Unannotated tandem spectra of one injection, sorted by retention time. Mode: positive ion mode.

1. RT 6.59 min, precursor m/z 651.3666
133.079 3
184.053 3
333.157 4
337.169 100
338.174 45
339.182 21
340.186 3
355.174 4
649.395 4
651.366 28

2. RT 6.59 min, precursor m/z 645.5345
264.256 69
265.258 14
280.252 30
500.481 11
502.495 92
503.499 42
520.507 100
521.509 34
522.514 10
643.400 15

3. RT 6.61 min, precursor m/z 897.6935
93.027 33
127.125 4
155.159 4
299.287 6
317.295 100
318.299 30
391.277 4
395.309 6
471.325 10
472.332 6

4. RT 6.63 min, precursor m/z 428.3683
85.000 93
86.003 5
95.058 2
109.076 2
144.080 14
267.255 5
285.266 2
369.293 19
370.296 4
428.368 100

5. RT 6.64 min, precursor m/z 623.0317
331.945 9
393.964 17
413.970 11
415.966 12
455.984 15
475.990 18
477.986 28
540.005 80
558.015 27
623.032 100

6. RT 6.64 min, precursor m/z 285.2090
105.043 58
107.059 83
119.061 99
133.078 54
145.079 100
157.080 68
159.097 54
171.098 62
173.112 62
175.093 85

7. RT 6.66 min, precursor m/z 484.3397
136.050 4
146.987 12
338.331 3
360.315 34
361.320 7
409.292 18
410.299 9
411.297 2
440.282 3
484.340 100

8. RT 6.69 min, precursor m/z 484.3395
136.050 5
146.987 12
150.067 3
206.133 3
360.315 30
361.319 9
409.293 21
410.297 10
411.301 3
484.339 100

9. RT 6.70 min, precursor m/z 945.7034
184.054 5
301.208 3
355.178 3
360.316 4
484.341 100
485.344 34
486.338 11
487.343 3
586.146 4
943.513 3

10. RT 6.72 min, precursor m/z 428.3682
84.999 93
86.002 4
95.060 1
109.075 1
144.080 13
145.082 2
267.255 5
369.294 16
370.297 4
428.368 100

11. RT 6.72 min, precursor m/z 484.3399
131.058 3
146.987 8
175.093 3
360.315 29
361.317 12
409.291 22
410.297 9
439.325 4
481.269 4
484.340 100

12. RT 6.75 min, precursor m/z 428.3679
85.000 66
86.003 4
109.075 4
144.080 8
267.255 3
341.168 3
369.292 18
370.297 4
426.295 4
428.368 100

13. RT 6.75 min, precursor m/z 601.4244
145.080 10
149.075 14
163.091 13
175.093 60
177.108 14
189.110 32
283.194 70
284.197 14
301.206 100
302.208 23

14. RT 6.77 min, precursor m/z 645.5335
264.256 79
265.257 13
280.251 31
344.343 21
502.494 100
503.499 40
504.503 9
520.506 96
521.509 37
643.399 12

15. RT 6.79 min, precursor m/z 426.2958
84.999 7
123.040 3
138.030 6
139.037 5
152.047 3
346.299 7
362.294 21
363.301 5
411.272 3
426.295 100

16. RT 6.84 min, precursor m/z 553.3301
121.077 54
157.080 64
169.081 52
171.097 52
196.107 53
197.114 53
209.114 53
211.132 100
235.134 46
553.329 65

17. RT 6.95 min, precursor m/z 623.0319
393.963 16
413.971 10
415.967 10
455.983 13
475.990 17
477.986 29
540.004 77
541.008 10
558.015 25
623.032 100

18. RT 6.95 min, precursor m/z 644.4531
104.081 38
132.079 12
264.255 14
280.251 5
502.495 15
503.499 6
520.505 16
521.508 6
641.555 3
644.453 100

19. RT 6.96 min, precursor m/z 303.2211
105.044 58
107.059 76
119.062 79
121.077 56
131.062 57
133.078 59
145.079 94
147.095 59
159.095 80
175.092 100

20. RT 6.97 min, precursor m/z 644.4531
104.080 51
132.079 17
264.255 24
280.251 11
502.495 28
503.500 10
520.506 27
521.511 8
641.554 6
644.453 100

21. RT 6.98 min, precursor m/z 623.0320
393.964 14
413.971 10
415.967 11
455.982 11
475.990 15
477.986 26
540.004 73
541.005 7
558.016 21
623.032 100

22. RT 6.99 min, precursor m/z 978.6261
128.119 100
313.264 10
333.271 9
361.266 12
422.322 7
435.306 9
673.539 8
752.605 16
753.616 11
978.624 82

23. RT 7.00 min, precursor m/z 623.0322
393.965 15
413.970 12
415.966 11
455.984 16
475.990 16
477.985 32
540.004 83
541.006 11
558.016 25
623.031 100

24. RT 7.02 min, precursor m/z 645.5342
104.080 16
264.256 72
265.256 14
280.252 32
502.495 90
503.500 37
518.493 10
520.506 100
521.510 31
522.515 10

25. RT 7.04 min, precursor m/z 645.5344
104.081 9
264.256 86
265.259 16
280.251 35
502.496 100
503.498 35
518.489 10
520.507 99
521.508 37
522.514 13

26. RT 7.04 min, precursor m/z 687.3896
325.133 30
339.182 21
355.179 100
356.182 28
357.200 20
371.177 66
373.189 47
387.172 16
685.379 41
687.390 90

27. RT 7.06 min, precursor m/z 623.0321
331.944 10
393.964 21
413.971 14
415.967 12
455.983 18
475.990 18
477.986 32
540.004 93
558.015 28
623.032 100

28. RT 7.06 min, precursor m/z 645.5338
264.256 92
265.259 21
280.251 28
500.479 12
502.495 94
503.499 38
518.492 9
520.507 100
521.511 41
522.518 9

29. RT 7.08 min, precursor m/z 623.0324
331.945 11
393.964 20
413.972 13
415.968 11
455.984 16
475.989 20
477.986 34
540.004 89
558.016 31
623.032 100

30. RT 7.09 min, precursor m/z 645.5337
264.256 71
265.259 11
280.252 30
500.477 14
502.496 85
503.498 38
518.491 12
520.506 100
521.511 41
522.521 13

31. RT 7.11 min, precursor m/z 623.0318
331.944 10
393.964 17
413.970 11
415.968 10
455.984 15
475.990 16
477.987 30
540.004 82
558.016 26
623.032 100

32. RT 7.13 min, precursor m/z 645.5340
163.054 15
264.255 79
265.258 15
280.251 27
337.166 16
502.496 92
503.498 33
520.506 100
521.509 37
522.517 13

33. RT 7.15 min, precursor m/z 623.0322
331.945 10
393.964 16
413.970 12
455.984 15
475.989 17
477.986 31
540.004 79
541.007 10
558.015 22
623.032 100

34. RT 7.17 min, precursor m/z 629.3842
163.055 83
177.072 31
297.173 100
311.150 22
315.184 42
316.188 23
325.130 49
325.205 35
626.527 35
629.388 25

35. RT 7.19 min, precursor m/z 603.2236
498.202 58
499.208 65
500.214 36
501.219 10
527.207 81
528.208 30
529.194 13
543.202 13
544.209 15
603.224 100

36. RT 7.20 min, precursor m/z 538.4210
86.069 8
104.081 100
105.084 9
124.976 17
166.042 4
184.054 74
185.058 6
343.179 3
520.408 3
538.420 70

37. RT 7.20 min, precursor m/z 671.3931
243.121 11
339.184 34
354.171 21
355.180 54
356.182 12
356.212 11
357.195 32
371.175 14
669.379 39
671.393 100

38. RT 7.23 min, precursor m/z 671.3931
339.183 49
341.200 13
353.165 12
354.171 28
355.178 58
357.195 68
358.197 12
371.174 17
669.377 36
671.393 100

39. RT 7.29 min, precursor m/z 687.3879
311.150 30
325.131 100
326.136 28
339.148 24
353.165 25
355.179 91
357.193 25
371.176 35
685.372 72
687.387 57

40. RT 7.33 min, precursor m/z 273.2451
95.058 72
105.043 54
107.060 100
109.075 77
119.061 62
121.077 85
133.078 56
135.094 58
149.111 84
161.112 98

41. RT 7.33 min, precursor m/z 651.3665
135.058 3
175.092 2
184.054 2
337.168 100
338.172 27
339.181 7
355.178 3
523.521 6
524.528 2
651.366 6

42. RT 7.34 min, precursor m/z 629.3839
163.055 100
177.071 23
217.109 23
251.165 20
264.257 20
297.172 36
315.182 26
325.203 37
626.534 44
627.414 40

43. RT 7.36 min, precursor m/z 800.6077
104.081 16
105.081 2
132.078 9
178.088 3
184.055 42
185.056 5
361.265 2
797.630 4
798.597 6
800.608 100

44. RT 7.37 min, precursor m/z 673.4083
243.120 42
339.182 42
341.199 28
354.170 33
355.178 77
357.196 40
359.211 60
371.174 37
671.395 66
673.411 100

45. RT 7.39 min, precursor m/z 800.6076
104.080 17
132.078 9
178.088 3
184.055 38
185.057 5
342.235 3
361.264 2
797.503 3
798.587 7
800.606 100

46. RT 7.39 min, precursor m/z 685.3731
325.131 99
339.151 17
339.180 22
353.163 26
355.179 87
356.188 18
371.174 57
682.600 30
683.607 16
685.373 100

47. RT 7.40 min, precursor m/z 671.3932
339.185 44
341.202 26
355.178 84
357.195 47
359.214 25
371.175 35
668.482 27
669.384 47
669.470 24
671.392 100

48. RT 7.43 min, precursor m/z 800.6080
104.080 16
132.078 10
184.055 32
185.058 5
410.302 7
424.315 7
499.357 5
797.640 2
798.597 5
800.607 100

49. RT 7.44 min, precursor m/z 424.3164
136.050 8
150.067 5
178.100 2
206.135 2
220.151 3
346.299 2
360.316 15
361.319 3
409.292 3
424.316 100

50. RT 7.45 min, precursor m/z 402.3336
108.022 12
320.319 2
338.333 100
339.336 20
340.338 2

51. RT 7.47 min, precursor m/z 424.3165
136.051 7
150.067 4
178.101 3
206.133 3
220.151 4
360.315 16
361.319 3
409.292 4
422.303 3
424.316 100

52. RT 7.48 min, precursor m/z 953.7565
75.013 5
85.073 3
93.027 23
133.027 3
155.159 3
327.316 6
345.327 100
346.331 21
423.342 6
499.357 4

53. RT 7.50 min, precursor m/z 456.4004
84.999 66
86.003 5
109.075 2
144.079 9
184.053 2
295.287 3
313.299 2
397.323 14
398.325 5
456.400 100

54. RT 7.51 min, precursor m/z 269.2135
133.078 32
145.080 52
157.080 45
159.096 67
171.098 53
173.113 43
185.114 41
199.130 58
213.147 67
269.214 100

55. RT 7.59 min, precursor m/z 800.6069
86.067 1
104.081 17
132.078 5
184.055 25
185.059 3
361.267 1
699.375 1
797.625 2
798.594 4
800.609 100

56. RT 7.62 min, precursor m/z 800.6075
86.068 1
104.081 19
132.079 7
178.087 2
184.055 31
185.058 4
544.360 1
797.640 2
798.593 4
800.607 100

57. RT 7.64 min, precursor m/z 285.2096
93.042 67
105.043 100
107.059 81
119.061 92
121.077 67
133.078 64
145.079 99
157.082 69
159.097 81
171.096 80

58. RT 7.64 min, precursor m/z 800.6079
86.068 1
104.080 15
132.078 7
178.091 2
184.054 26
185.058 2
485.359 1
797.624 2
798.594 6
800.607 100

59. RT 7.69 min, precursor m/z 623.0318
331.945 8
393.964 15
413.970 9
415.966 10
455.984 14
475.990 14
477.985 27
540.004 78
558.015 26
623.031 100

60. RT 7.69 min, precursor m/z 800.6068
104.080 18
132.079 8
178.090 2
184.055 25
185.057 4
361.266 1
451.255 1
797.635 1
798.590 5
800.607 100

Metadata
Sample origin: Sarcophyton glaucum
MS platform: maXis
Sample: method: C18 reverse phase, ESI positive, maXis; genotype: clade D; latitude and longitude as deposited: 7.70 N, 134.56 E; extract: dichloromethane-methanol (1:1); material: soft coral tissue, dried
Data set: Sarcophyton coral samples from Palau
MassIVE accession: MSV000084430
